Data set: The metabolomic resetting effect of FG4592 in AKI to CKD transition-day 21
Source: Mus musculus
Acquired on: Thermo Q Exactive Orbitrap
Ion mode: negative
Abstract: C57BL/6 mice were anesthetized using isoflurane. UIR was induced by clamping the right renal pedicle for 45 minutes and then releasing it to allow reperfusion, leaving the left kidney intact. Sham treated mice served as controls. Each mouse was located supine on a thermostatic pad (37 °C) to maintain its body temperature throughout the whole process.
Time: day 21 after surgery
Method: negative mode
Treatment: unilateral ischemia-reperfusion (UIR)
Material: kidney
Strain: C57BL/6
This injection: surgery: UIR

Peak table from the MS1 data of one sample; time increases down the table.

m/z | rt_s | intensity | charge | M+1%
121.028 | 572 | 3.3e5 | - | -
177.902 | 572 | 1.1e5 | - | -
183.004 | 572 | 9.4e4 | - | -
122.023 | 573 | 4.9e5 | - | -
87.007 | 573 | 4.3e5 | - | -
114.055 | 573 | 2.5e5 | 1 | 8
129.018 | 573 | 2.3e5 | - | -
134.895 | 573 | 6.1e4 | - | -
273.884 | 573 | 3.7e4 | - | -
153.867 | 573 | 3.4e4 | - | -
158.081 | 573 | 4.6e5 | - | -
118.050 | 573 | 3.0e5 | - | -
370.129 | 573 | 4.7e4 | - | -
116.034 | 574 | 2.4e5 | - | -
380.158 | 574 | 1.6e5 | - | -
142.923 | 574 | 1.2e5 | - | -
241.073 | 575 | 5.3e5 | 1 | 15
236.096 | 575 | 2.1e5 | - | -
213.879 | 575 | 4.3e4 | - | -
109.003 | 576 | 7.0e5 | - | -
122.023 | 576 | 4.5e5 | - | -
294.983 | 576 | 5.4e4 | - | -
369.229 | 577 | 5.7e5 | 1 | 26
169.086 | 577 | 5.0e4 | - | -
432.225 | 578 | 1.1e5 | - | -
230.986 | 578 | 1.0e5 | - | -
405.206 | 578 | 6.0e4 | - | -
87.007 | 579 | 4.3e5 | 1 | 5
135.894 | 579 | 2.6e5 | - | -
109.003 | 579 | 6.7e5 | - | -
116.034 | 579 | 2.5e5 | - | -
137.891 | 579 | 8.9e4 | - | -
215.032 | 579 | 6.6e4 | - | -
124.039 | 580 | 3.5e5 | - | -
366.196 | 580 | 6.2e4 | - | -
275.097 | 582 | 3.6e5 | 1 | 11
135.970 | 582 | 2.7e5 | - | -
115.919 | 582 | 2.2e5 | - | -
136.890 | 582 | 7.1e5 | - | -
109.003 | 582 | 7.0e5 | - | -
